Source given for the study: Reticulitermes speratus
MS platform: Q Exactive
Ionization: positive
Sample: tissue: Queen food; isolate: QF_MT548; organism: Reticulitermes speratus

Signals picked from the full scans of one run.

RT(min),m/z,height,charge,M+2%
8.51,334.9114,5.8e4,-,-
8.51,401.2617,5.4e4,-,-
8.51,259.0705,5.1e4,-,-
8.51,453.2065,5.0e4,-,-
8.51,228.0075,4.9e4,-,-
8.51,485.8325,4.5e4,-,-
8.51,379.2491,4.3e4,-,-
8.51,507.7963,3.7e4,-,-
8.51,273.1222,3.5e4,-,-
8.51,388.2541,3.1e4,-,-
8.51,240.0395,3.1e4,-,-
8.54,304.3120,4.7e4,-,-
8.58,564.3592,5.6e4,-,-
8.58,387.0875,3.6e4,-,-
8.76,371.8503,1.1e5,-,-
8.76,305.8987,9.3e4,-,-
8.76,458.8732,8.1e4,-,-
8.76,318.8869,7.1e4,-,-
8.76,420.8962,7.0e4,-,-
8.76,359.8183,5.6e4,-,-
8.76,369.9284,5.6e4,-,-
8.76,523.7728,5.2e4,-,-
8.76,285.8934,4.6e4,-,-
8.76,400.8452,3.4e4,-,-
8.76,320.8840,3.1e4,-,-
8.76,330.8233,2.9e4,-,-
8.76,515.7399,2.8e4,-,-
8.76,464.8739,2.8e4,-,-
8.76,414.7853,2.3e4,-,-
8.80,304.1928,9.7e4,-,-
8.80,304.3079,8.2e4,-,-
8.80,287.1712,2.3e4,-,-
8.85,638.3307,5.1e4,-,-
8.88,341.9239,3.4e4,-,-
8.88,474.1358,2.8e4,-,-
8.91,405.8210,3.2e4,-,-
8.91,614.3302,3.1e4,-,-
8.94,416.2676,2.7e4,-,-
8.99,308.2788,1.0e5,1,-
8.99,291.2528,6.8e4,-,-
8.99,291.9853,2.5e4,-,-
9.02,332.3310,8.6e4,-,-
9.06,304.1850,2.3e4,-,-
9.09,389.1118,7.9e4,-,-
9.09,304.3145,2.3e4,-,-
9.12,304.3023,6.0e4,-,-
9.12,406.1384,3.5e4,-,-
9.18,440.2678,1.1e5,-,-
9.18,291.2320,3.2e4,-,-
9.18,308.2581,2.5e4,-,-
9.18,357.2359,2.3e4,-,-
9.18,397.3315,2.3e4,-,-
9.21,304.1989,4.8e4,-,-
9.21,304.2924,3.6e4,-,-
9.25,287.2380,4.0e4,-,-
9.25,304.2819,3.2e4,-,-
9.25,327.8812,2.7e4,-,-
9.25,537.8239,2.6e4,-,-
9.25,435.9206,2.5e4,-,-
9.33,304.3104,4.2e4,-,-
9.33,504.3208,2.4e4,-,-
9.35,304.1920,6.1e4,1,-
9.35,251.1643,2.3e4,-,-
9.40,293.9967,2.3e4,-,-
9.52,638.3306,9.0e4,-,-
9.52,603.2935,3.0e4,-,-
9.55,371.8503,9.9e4,-,-
9.55,243.0429,9.8e4,-,-
9.55,305.8987,8.8e4,-,-
9.55,342.9675,7.9e4,-,-
9.55,318.8868,6.7e4,-,-
9.55,523.7726,6.5e4,-,-
9.55,314.8499,5.7e4,-,-
9.55,359.8185,5.5e4,-,-
9.55,472.8043,5.3e4,-,-
9.55,369.9284,4.9e4,-,-
9.55,402.8213,4.4e4,-,-
9.55,417.8469,4.3e4,-,-
9.55,398.8116,4.1e4,-,-
9.55,501.8074,4.1e4,-,-
9.55,285.8934,3.8e4,-,-
9.55,423.8469,3.6e4,-,-
9.55,300.9207,3.4e4,-,-
9.55,537.8240,3.4e4,-,-
9.55,392.8651,3.3e4,-,-
9.55,327.8813,3.2e4,-,-
9.55,319.9639,3.1e4,-,-
9.55,246.8619,2.9e4,-,-
9.55,490.3178,2.8e4,-,-
9.55,400.8458,2.6e4,-,-
9.55,488.7783,2.5e4,-,-
9.68,304.2768,4.1e4,-,-
9.68,614.3305,3.0e4,-,-
9.75,304.1882,6.9e4,-,-
9.77,287.2083,2.7e4,-,-
9.80,318.8867,5.6e4,-,-
9.80,492.7492,2.6e4,-,-
9.80,423.8469,2.4e4,-,-
9.83,326.9201,1.3e5,-,-
9.83,371.8504,9.5e4,-,-
9.83,305.8987,9.2e4,-,-
9.83,342.9673,6.1e4,-,-
9.83,458.8735,5.3e4,-,-
9.83,398.8114,4.5e4,-,-
9.83,472.8046,4.2e4,-,-
9.83,345.9516,3.2e4,-,-
9.83,501.8074,3.2e4,-,-
9.83,464.8743,3.1e4,-,-
9.83,269.1900,3.0e4,-,-
9.83,392.8654,2.8e4,-,-
9.83,435.9205,2.8e4,-,-
9.83,313.9456,2.6e4,-,-
9.83,246.8619,2.3e4,-,-
9.97,372.3473,3.0e4,-,-
9.97,387.1363,2.4e4,-,-
9.97,794.3253,2.3e4,-,-
10.00,281.2474,3.0e4,-,-
10.07,304.3039,7.9e4,-,-
10.07,304.1993,6.0e4,-,-
10.07,305.2688,2.7e4,-,-
10.07,836.2379,2.4e4,-,-
10.09,441.1886,8.6e4,1,-
10.09,326.9201,8.5e4,-,-
10.09,371.8503,7.5e4,-,-
10.09,420.2592,6.6e4,-,-
10.09,305.8992,6.4e4,-,-
10.09,425.2148,5.9e4,-,-
10.09,458.8737,5.6e4,-,-
10.09,315.9961,5.4e4,-,-
10.09,304.3080,5.1e4,-,-
10.09,342.9672,4.7e4,-,-
10.09,537.8243,3.3e4,-,-
10.09,485.8344,3.2e4,-,-
10.09,523.7730,3.1e4,-,-
10.09,296.9647,3.0e4,-,-
10.22,369.1252,3.5e4,-,-
10.25,533.8427,2.7e4,-,-
10.25,305.2688,2.6e4,-,-
10.28,304.2819,2.9e4,-,-
10.28,304.2925,2.5e4,-,-
10.34,342.9673,4.8e4,-,-
10.34,290.9470,2.4e4,-,-
10.37,347.9462,1.3e5,-,-
10.37,318.8869,5.6e4,-,-
10.37,415.3419,3.7e4,-,-
10.37,316.2845,2.5e4,-,-
10.40,369.9283,4.3e4,-,-
10.40,431.7775,2.4e4,-,-
10.43,304.1848,3.2e4,-,-
10.51,304.3132,3.0e4,-,-
10.51,413.2665,2.3e4,-,-
10.57,223.1485,6.1e4,-,-
10.60,305.8989,6.4e4,-,-
10.60,464.8742,3.2e4,-,-
10.60,420.8965,2.4e4,-,-
10.63,326.9201,7.8e4,-,-
10.63,474.1357,2.4e4,-,-
10.68,342.9673,5.8e4,-,-
10.68,300.9209,3.7e4,-,-
10.68,523.7729,3.4e4,-,-
10.70,520.3362,7.2e4,1,-
10.73,304.3024,6.4e4,-,-
10.73,304.1886,5.2e4,-,-
10.76,304.1990,3.1e4,-,-
10.76,305.2688,2.5e4,-,-
10.79,297.2426,3.5e4,-,-
10.81,489.2277,7.4e4,1,-
10.88,342.9674,6.5e4,-,-
10.88,326.3779,3.9e4,-,-
10.88,472.8049,3.7e4,-,-
10.88,299.9124,2.5e4,-,-
10.91,326.9201,1.0e5,-,-
10.91,485.8345,2.7e4,-,-
10.95,371.8504,8.7e4,-,-
10.95,402.8212,4.4e4,-,-
10.95,417.8466,4.2e4,-,-
10.95,501.8073,3.5e4,-,-
10.95,375.8628,2.9e4,-,-
10.95,333.9613,2.8e4,-,-
10.99,372.3473,1.3e5,1,-
11.01,304.2922,2.8e4,-,-
11.10,287.2083,3.2e4,-,-
11.19,458.8733,4.8e4,-,-
11.19,287.2005,2.6e4,-,-
11.22,342.9672,6.1e4,-,-
11.22,478.2933,6.0e4,1,-
11.22,327.8813,2.7e4,-,-
11.24,305.2325,3.5e4,-,-
11.27,304.1987,4.5e4,-,-
11.33,350.9467,1.1e5,-,-
11.33,449.8143,1.1e5,-,-
11.33,373.9627,9.8e4,-,-
11.33,326.9201,9.7e4,-,-
11.33,327.9184,9.4e4,-,-
11.33,303.8853,9.2e4,-,-
11.33,393.0656,8.2e4,-,-
11.33,371.8504,8.2e4,-,-
11.33,336.9310,7.8e4,-,-
11.33,377.0185,7.7e4,-,-
11.33,226.0121,7.3e4,-,-
